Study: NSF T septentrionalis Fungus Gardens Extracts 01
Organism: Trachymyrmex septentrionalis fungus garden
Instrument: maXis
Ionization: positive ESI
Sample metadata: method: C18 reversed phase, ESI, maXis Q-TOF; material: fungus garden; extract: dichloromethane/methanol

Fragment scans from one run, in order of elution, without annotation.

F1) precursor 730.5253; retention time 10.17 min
mass/charge,relative abundance
730.5190,100
239.0910,24
728.5058,17
618.3970,7
237.0765,6
281.1024,5
727.4650,5
240.0947,5
672.4507,5
297.1030,4
257.1006,4
619.4019,3
293.1364,3
557.4673,3
263.1361,3
195.1000,3
589.5288,3
616.3754,3

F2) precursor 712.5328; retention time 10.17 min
mass/charge,relative abundance
523.4689,100
278.1371,94
424.2657,79
524.4721,54
425.2717,45
368.2082,43
312.1417,42
322.1315,40
294.1350,38
350.1944,33
340.2257,28
304.1143,27
335.2214,27
250.1485,25
237.0804,25
391.2839,23
525.4825,22
259.1167,21

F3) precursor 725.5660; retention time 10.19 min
mass/charge,relative abundance
336.1414,100
246.1458,49
290.1380,48
340.2113,44
554.3992,40
551.3251,39
452.3379,34
228.0844,31
607.3859,29
470.3445,28
316.1202,28
237.0775,27
291.1420,25
318.1365,24
608.3936,23
274.1417,22
442.2814,22
244.1320,22

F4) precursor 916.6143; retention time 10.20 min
mass/charge,relative abundance
916.6074,100
309.2763,39
857.5942,12
310.2841,11
856.5900,10
914.6105,9
361.1838,7
575.4146,6
321.1298,5
378.1961,5
332.1777,5
913.7538,5
353.3051,4
323.1440,4
913.6080,4
854.5663,4
748.5181,4
311.2997,4

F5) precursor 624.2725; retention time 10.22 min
mass/charge,relative abundance
624.2728,100
568.2101,77
569.2133,19
512.1446,19
361.1336,16
193.0488,14
417.2041,8
305.0787,8
513.1558,7
211.0629,7
570.2351,6
622.0303,6
345.1695,5
362.1386,5
306.0783,4
418.2049,4
509.3279,3
266.2084,3

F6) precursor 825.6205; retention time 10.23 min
mass/charge,relative abundance
334.1655,100
480.3335,46
335.1684,30
352.1775,21
481.3382,14
610.4683,14
350.1918,13
332.1466,13
260.1667,11
823.5475,9
770.5494,8
821.5490,7
368.2092,7
340.2154,7
211.0579,7
353.1837,7
314.1403,7
316.1495,6

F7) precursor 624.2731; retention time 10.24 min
mass/charge,relative abundance
624.2722,100
568.2086,71
569.2087,56
622.0363,32
512.1499,26
211.0600,25
361.1369,22
305.0765,22
621.4288,21
193.0485,21
621.4724,20
289.0980,20
466.4214,14
417.1874,14
266.9978,13
301.3008,13
313.2691,13
419.2339,12

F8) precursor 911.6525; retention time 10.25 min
mass/charge,relative abundance
378.1909,100
360.1797,37
396.2021,28
379.1904,24
332.1835,21
854.7521,10
388.2489,9
438.2104,8
361.1903,7
853.7382,7
314.1769,6
908.5605,6
376.1631,6
744.5273,6
823.6476,6
333.1913,6
478.3200,6
293.1469,6

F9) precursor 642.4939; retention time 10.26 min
mass/charge,relative abundance
211.0586,100
229.0716,75
193.0493,43
194.0529,11
212.0646,10
230.0725,8
261.1941,8
352.2451,8
463.3040,8
296.1811,8
254.1504,8
297.2039,7
221.1096,7
213.0738,7
260.1902,7
355.0616,7
545.4672,6
266.1590,6

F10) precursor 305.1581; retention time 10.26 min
mass/charge,relative abundance
305.1542,100
217.8853,27
204.8604,13
248.2066,12
265.1972,11
235.8996,10
242.9305,9
236.8907,9
251.9059,8
303.1040,8
167.9922,5
293.9460,5

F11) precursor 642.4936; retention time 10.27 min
mass/charge,relative abundance
229.0691,100
211.0612,74
314.1965,50
268.1928,39
184.0594,32
202.0713,31
193.0503,29
398.3256,28
296.1918,22
230.0739,21
426.3201,21
269.1948,19
213.0749,12
263.1221,10
297.1940,9
445.3472,8
181.0508,7
195.0636,7

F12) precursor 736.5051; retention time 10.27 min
mass/charge,relative abundance
239.0916,100
736.5063,56
308.1501,45
733.4958,16
257.0988,15
719.5122,15
221.0767,14
623.3759,13
306.1332,13
563.3516,9
734.4853,9
594.3820,9
673.4578,8
621.3610,8
593.3712,7
234.1463,7
241.0962,7
283.1119,7

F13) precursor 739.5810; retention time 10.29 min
mass/charge,relative abundance
308.1489,100
234.1479,38
306.1309,30
309.1526,20
736.4927,20
262.1451,19
280.1546,19
288.1218,14
735.5187,12
737.5034,8
453.2191,8
599.5072,8
261.1884,8
263.1415,7
240.1221,7
630.4167,7
223.0585,6
496.2819,6

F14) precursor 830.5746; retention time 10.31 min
mass/charge,relative abundance
830.5735,100
770.5515,12
771.5599,6
352.1769,6
334.1634,6
828.5609,4
306.1702,3
353.1776,3
335.1676,2
336.1685,2
772.5652,2
718.4473,2
755.4921,1
307.1752,1
311.1093,1
295.1181,1
288.1596,1
659.4337,1

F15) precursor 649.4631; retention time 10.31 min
mass/charge,relative abundance
649.4634,100
647.4470,29
537.3406,21
213.0738,13
535.3220,9
589.4434,8
211.0583,5
538.3517,4
304.1546,4
214.0755,4
536.3347,3
425.2157,3
590.4443,3
477.3130,2
423.1962,2
294.1456,2
426.2192,2
286.1449,2

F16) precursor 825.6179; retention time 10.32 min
mass/charge,relative abundance
334.1645,100
352.1755,71
306.1694,23
335.1682,20
353.1808,19
316.1552,15
288.1599,11
529.3635,5
770.5496,5
332.1493,5
350.1604,5
289.1592,5
260.1615,5
295.1212,4
290.1727,4
261.1638,3
270.1416,3
307.1781,3

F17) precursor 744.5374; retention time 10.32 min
mass/charge,relative abundance
744.5366,100
742.5236,22
308.1489,14
632.4154,11
684.5134,8
633.4153,7
666.5305,6
251.0925,5
290.1393,5
234.1461,4
309.1537,4
630.3937,4
323.2216,3
636.4098,3
241.0695,3
306.1629,3
634.4135,3
210.0748,3

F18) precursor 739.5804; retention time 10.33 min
mass/charge,relative abundance
308.1498,100
309.1529,30
290.1356,19
306.1292,14
288.1222,13
234.1469,11
263.1458,9
260.1281,8
245.1371,8
307.1297,8
281.1550,7
737.5350,6
366.1496,5
326.1592,5
398.3311,5
632.4141,5
623.5831,5
600.5029,5

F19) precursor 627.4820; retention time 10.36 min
mass/charge,relative abundance
213.0742,100
211.0574,36
195.0636,29
193.0489,26
214.0785,18
213.1020,12
177.0534,11
215.0939,10
193.2029,9
300.0705,8
325.2011,8
311.0591,8
337.2361,8
353.1000,7
362.3300,7
306.1813,7
269.0730,7
363.3490,7

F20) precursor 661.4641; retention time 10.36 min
mass/charge,relative abundance
661.4609,100
477.3164,12
308.1518,11
297.2067,11
549.3395,9
478.3218,9
279.1932,8
659.4778,6
495.2707,6
603.4645,5
234.1466,5
403.2426,5
225.0732,4
550.3728,4
658.5051,4
233.1315,4
489.3192,4
377.1993,4

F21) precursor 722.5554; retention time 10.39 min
mass/charge,relative abundance
308.1480,100
262.1476,39
244.1339,38
250.1451,33
290.1378,26
309.1520,26
288.1303,13
216.1384,12
251.0960,12
326.1570,12
280.1562,11
266.1361,10
603.5388,8
312.1426,8
272.1279,8
593.3823,8
189.1257,7
259.0932,6

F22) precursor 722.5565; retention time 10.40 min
mass/charge,relative abundance
308.1486,100
262.1429,34
280.1514,25
244.1303,24
251.0919,18
290.1407,18
250.1451,15
234.1497,14
470.3444,13
326.1586,12
216.1377,11
309.1620,9
340.2079,9
452.3336,8
235.1544,7
495.2684,7
720.5206,7
263.1337,6

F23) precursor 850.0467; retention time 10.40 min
mass/charge,relative abundance
808.0015,100
846.6430,32
847.6555,19
808.9956,12
549.4868,10
217.1132,9
355.0661,7
575.5032,6
577.5081,6
809.9976,6
847.5889,5
308.1469,5
390.2144,5
550.4949,5
218.1556,5
258.1365,5
734.5212,5
848.5448,5

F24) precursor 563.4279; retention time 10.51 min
mass/charge,relative abundance
563.4225,100
310.3090,49
282.2862,26
561.3438,23
451.3043,20
561.4133,18
299.3164,15
452.3172,15
281.2988,11
561.5269,11
370.2940,10
324.2893,10
299.1355,9
401.2809,9
327.3355,8
227.1744,8
292.1215,8
361.2185,8

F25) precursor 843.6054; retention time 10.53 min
mass/charge,relative abundance
843.6102,100
783.5863,62
761.6014,26
784.5764,21
649.4786,18
291.0843,15
785.5825,13
323.1627,12
762.6155,12
577.5198,12
337.0930,10
393.1543,10
650.4878,9
339.1071,9
841.6905,9
305.1502,9
458.2625,8
319.1937,8

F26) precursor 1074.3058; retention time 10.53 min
mass/charge,relative abundance
355.0693,100
429.0890,35
371.1027,33
356.0707,29
359.0288,23
430.0912,22
299.0612,18
445.1189,16
281.0490,12
341.0189,10
285.0097,10
431.1170,10
446.1298,10
447.1148,9
301.0620,9
373.0856,8
360.0272,8
372.0989,8

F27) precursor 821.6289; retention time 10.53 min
mass/charge,relative abundance
345.2166,100
346.2220,42
389.2088,18
388.2438,18
477.2969,16
761.6157,11
304.2094,10
762.6237,9
323.1602,9
436.2770,8
661.4680,8
649.4987,8
295.1694,7
317.2280,7
368.2053,7
658.4821,6
653.4517,6
275.0943,6

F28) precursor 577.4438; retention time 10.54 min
mass/charge,relative abundance
577.4451,100
517.4282,32
303.1584,27
518.4160,18
465.3199,18
271.1862,13
282.2809,12
517.4671,12
241.1937,11
274.2228,10
310.3053,10
453.2353,10
575.4545,10
515.4128,10
336.1895,9
574.5516,9
304.1553,9
530.3530,9

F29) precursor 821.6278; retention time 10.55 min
mass/charge,relative abundance
345.2184,100
388.2407,29
761.5972,22
346.2199,20
649.4898,18
435.2841,16
371.2116,13
305.1478,13
343.2049,13
547.4093,12
417.2773,12
478.3183,9
389.2104,8
389.2762,8
303.2050,8
418.2813,8
538.3483,8
323.1591,7

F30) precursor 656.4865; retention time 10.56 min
mass/charge,relative abundance
656.4882,100
544.3585,29
264.1234,23
546.3729,15
432.2353,9
545.3661,9
269.0951,8
223.0553,8
434.2403,5
209.0795,4
227.0884,4
653.6575,4
223.0945,4
255.0887,3
267.0852,3
265.1238,3
227.1200,3
325.3160,3

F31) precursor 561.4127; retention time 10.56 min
mass/charge,relative abundance
449.2897,100
561.4149,67
450.2869,46
337.1575,27
559.5278,18
175.1536,15
480.5252,15
205.1891,12
233.1340,11
201.9317,10
406.2990,10
559.4901,10
331.9812,9
369.3731,9
411.3661,9
338.1725,9
293.1673,8
544.4580,8

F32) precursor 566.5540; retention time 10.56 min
mass/charge,relative abundance
310.3099,100
282.2832,21
311.3136,16
283.2807,9
328.3319,4
563.5071,4
281.2982,4
511.0758,4
398.2957,3
212.2048,3
370.2935,3
482.4248,3
355.3130,3
215.1785,3
361.0281,3
564.6074,3
563.4104,2
503.4316,2

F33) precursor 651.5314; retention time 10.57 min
mass/charge,relative abundance
262.1075,100
190.1198,20
264.1131,19
234.1144,17
264.1337,17
216.1024,16
263.1090,15
192.1373,13
649.4551,12
518.3156,11
236.1257,10
408.3134,9
252.2435,9
279.1615,8
352.2448,8
252.1137,8
282.1247,8
280.1150,8

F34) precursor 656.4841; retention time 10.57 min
mass/charge,relative abundance
656.4846,100
544.3580,29
546.3781,24
264.1161,14
545.3646,12
265.1245,10
207.0649,9
282.1309,9
325.3110,8
269.1076,8
192.1422,8
267.0768,7
209.1204,7
434.2490,6
268.1868,6
254.2584,5
223.0929,5
337.2703,5

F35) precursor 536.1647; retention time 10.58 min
mass/charge,relative abundance
299.0616,100
281.0488,68
344.9741,41
300.0595,35
415.0384,26
301.0626,21
416.0360,17
283.0565,15
359.0226,15
281.2933,13
283.0315,13
239.0894,12
282.2782,12
240.0944,11
226.0421,10
225.0423,10
326.9640,9
345.9800,9

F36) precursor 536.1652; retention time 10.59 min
mass/charge,relative abundance
299.0613,100
281.0501,46
300.0649,40
344.9762,33
282.2779,26
415.0353,23
359.0227,23
283.2807,18
326.9694,15
301.0580,14
341.0183,11
299.3060,10
283.0346,10
282.0562,10
346.9695,9
239.0925,8
223.0738,8
533.4933,7

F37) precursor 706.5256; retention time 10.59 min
mass/charge,relative abundance
706.5247,100
265.1784,75
337.2380,60
177.0882,32
550.4121,31
594.3962,30
551.5021,21
448.3387,17
193.1177,16
338.2441,12
492.3366,11
551.4127,11
425.3255,11
552.5061,11
595.3994,11
691.5005,10
266.1782,9
548.3954,9

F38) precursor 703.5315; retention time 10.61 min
mass/charge,relative abundance
265.1759,100
177.0884,77
337.2334,48
193.1184,38
551.5012,20
338.2413,20
425.3231,19
266.1828,15
353.2659,12
594.3974,12
497.3754,9
548.3905,9
249.1455,8
498.3880,7
409.2881,7
437.2861,7
701.5037,6
699.6302,6

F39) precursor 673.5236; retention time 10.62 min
mass/charge,relative abundance
337.2352,100
177.0886,84
265.1775,47
193.1190,38
497.3818,26
338.2354,19
266.1852,9
425.3240,7
498.3770,6
194.1212,6
178.0905,6
353.2592,5
670.5020,4
561.4131,4
249.1451,3
267.1742,2
499.3951,2

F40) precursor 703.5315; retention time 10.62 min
mass/charge,relative abundance
177.0870,100
265.1761,80
337.2348,75
551.4980,33
425.3260,25
492.3268,23
338.2461,21
594.3931,20
178.0934,14
193.1197,12
552.5117,11
550.4094,10
497.3605,9
548.3964,8
359.0263,8
644.4954,8
645.3688,8
313.2386,8

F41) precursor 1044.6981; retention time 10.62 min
mass/charge,relative abundance
1044.6888,100
432.1962,10
1042.6820,8
424.2448,5
241.1025,5
986.6669,4
1041.7452,4
984.6995,4
736.6212,4
524.2925,4
605.3434,4
506.2735,4
854.7405,4
653.4647,3
465.0102,3
593.0813,3
322.1764,3
589.9150,3

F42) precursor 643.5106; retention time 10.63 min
mass/charge,relative abundance
337.2344,100
193.1193,71
177.0881,67
497.3810,37
338.2354,20
498.3900,10
178.0923,9
265.1808,7
353.2691,7
209.1500,6
202.0712,5
355.2483,4
194.1214,4
195.1286,4
513.2540,4
499.3908,4
640.5546,4
207.1418,3

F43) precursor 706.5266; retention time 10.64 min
mass/charge,relative abundance
706.5236,100
594.3997,35
337.2371,26
550.4122,24
265.1777,23
552.5037,16
177.0881,15
691.4974,14
565.3415,14
548.3925,12
566.3433,11
692.4869,10
596.4067,9
408.2036,9
595.3972,9
493.3292,8
318.2094,7
225.0449,7

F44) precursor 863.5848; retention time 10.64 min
mass/charge,relative abundance
863.5873,100
861.5768,20
311.1081,17
859.6313,14
802.5698,10
860.6182,6
803.5482,6
861.6614,5
801.5516,5
504.2490,4
523.4661,4
860.6602,4
607.4484,4
691.4776,4
695.4814,4
802.4085,4
428.2038,4
561.3323,4

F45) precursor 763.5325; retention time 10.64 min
mass/charge,relative abundance
763.5347,100
761.5056,20
651.3994,19
760.7849,9
707.4605,9
265.1057,8
423.0544,7
492.3265,6
706.4999,6
761.9075,6
652.4277,6
662.9169,6
280.1496,6
509.4500,5
445.2809,5
653.3920,5
405.2924,5
277.0639,5

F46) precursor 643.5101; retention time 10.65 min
mass/charge,relative abundance
177.0873,100
337.2345,86
193.1198,75
497.3820,61
338.2350,15
353.2679,13
498.3803,9
265.1742,8
194.1205,7
209.1513,7
178.0903,7
355.2442,6
179.1034,6
202.0708,4
251.1572,4
210.1519,3
354.2767,3
339.2387,3

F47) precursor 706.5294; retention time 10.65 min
mass/charge,relative abundance
706.5302,100
594.4006,43
551.5002,30
595.4078,18
438.2904,16
691.4818,14
552.5085,12
362.1944,10
474.3168,9
550.4114,9
316.1913,8
306.1290,8
548.3987,8
395.3222,7
464.2567,6
703.4435,6
482.2727,6
390.1930,6

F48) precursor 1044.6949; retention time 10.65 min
mass/charge,relative abundance
1044.6963,100
1042.6786,19
432.2071,9
984.6822,7
853.7279,7
451.2150,6
985.6843,6
757.0351,5
507.2734,4
359.1563,4
396.1659,4
439.1854,4
854.7091,4
983.6493,4
265.2571,4
381.1211,4
359.0293,4
377.1639,4

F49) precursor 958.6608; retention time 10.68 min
mass/charge,relative abundance
958.6568,100
956.6514,10
406.1873,9
339.1064,6
407.1888,5
280.2584,5
217.1095,5
899.6354,4
902.6384,4
898.6433,3
367.1412,3
549.4962,3
309.0998,3
954.6917,3
880.6541,3
275.0925,3
343.1653,3
419.2091,2

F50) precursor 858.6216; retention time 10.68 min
mass/charge,relative abundance
311.1112,100
856.5917,37
312.1113,28
367.1690,25
293.0970,25
854.7282,21
309.1008,17
267.1187,15
173.1053,12
291.0861,12
293.1732,12
801.5426,11
855.7220,11
397.1344,11
306.1454,10
484.2875,8
283.1243,8
294.1003,8

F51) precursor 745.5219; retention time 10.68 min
mass/charge,relative abundance
745.5200,100
742.5194,27
309.1333,16
633.3875,14
702.4359,12
701.4296,10
741.5035,9
534.9769,9
743.5498,9
285.9903,7
458.3675,7
429.4326,7
251.0936,6
264.1325,6
688.5241,6
490.1735,6
297.2681,6
287.2735,6

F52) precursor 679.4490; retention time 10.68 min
mass/charge,relative abundance
511.2593,100
567.3284,75
676.4802,64
551.3253,40
676.5402,34
677.5026,33
677.5820,32
623.3868,31
455.2051,26
512.2599,23
540.4053,21
677.4614,20
623.3447,19
591.2816,19
617.4739,19
310.2989,18
523.4661,18
607.3812,17

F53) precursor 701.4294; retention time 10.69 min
mass/charge,relative abundance
701.4255,100
299.0679,10
433.3470,10
489.3821,10
227.0387,10
359.0246,9
245.0941,9
389.2000,9
355.0938,8
372.1731,8
519.3669,7
641.6157,7
559.4706,7
431.2649,7
698.6847,7
197.0760,6
434.1358,6
594.3865,6

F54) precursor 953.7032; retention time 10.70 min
mass/charge,relative abundance
406.1863,100
462.2534,21
407.1849,18
339.1119,18
386.1596,16
408.1897,16
388.1767,15
404.1696,14
951.7777,11
424.1951,11
953.7151,11
950.6200,10
949.6249,10
370.1677,10
422.1784,10
389.1770,9
460.2314,9
293.1129,8

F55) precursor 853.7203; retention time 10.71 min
mass/charge,relative abundance
807.9996,100
309.0945,54
853.7260,53
390.1611,36
316.1620,24
366.1552,23
413.2311,23
851.5447,20
809.0038,19
344.1409,17
355.0656,15
293.1701,15
285.0006,14
259.2423,14
359.0143,14
292.0886,13
299.0695,13
362.1616,13

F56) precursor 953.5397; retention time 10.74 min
mass/charge,relative abundance
563.2272,100
619.2928,78
675.3532,56
731.4159,54
564.2318,38
732.4124,30
620.2955,24
676.3567,15
733.4254,13
767.3469,11
527.3000,11
415.1749,11
711.2635,9
677.3613,8
471.2351,8
406.1823,8
565.2411,8
416.1775,7

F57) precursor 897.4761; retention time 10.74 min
mass/charge,relative abundance
563.2250,100
619.2848,58
675.3495,29
620.2924,25
676.3673,16
564.2343,13
731.4244,9
677.3500,8
415.1726,8
471.2319,7
711.2913,6
205.1286,5
513.2379,5
564.3132,4
595.9611,4
732.4122,4
621.2860,3
808.0286,3

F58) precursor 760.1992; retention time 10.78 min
mass/charge,relative abundance
299.0594,100
355.0702,86
223.0614,55
359.0352,34
758.5596,34
225.0384,32
429.0887,30
301.0620,27
357.0670,26
757.5731,26
356.0728,24
266.9967,21
285.0101,21
300.0732,21
341.0188,19
371.0971,18
445.1213,18
339.0353,17

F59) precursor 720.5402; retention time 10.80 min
mass/charge,relative abundance
720.5376,100
608.4108,32
452.2942,30
564.4250,19
565.4296,14
511.2528,9
717.7108,8
278.1405,8
523.4714,8
609.4483,7
298.1623,7
665.5048,7
195.0050,6
660.5106,6
678.5504,6
260.1512,6
280.1512,6
551.3236,6

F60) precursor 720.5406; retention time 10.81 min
mass/charge,relative abundance
720.5412,100
608.4168,63
564.4263,31
609.4181,22
195.0003,17
278.1402,15
660.5151,15
452.3055,13
548.3940,12
392.2765,10
565.4302,9
496.3099,9
234.1521,8
438.3439,7
219.1753,7
257.2259,7
496.2730,6
661.5126,6
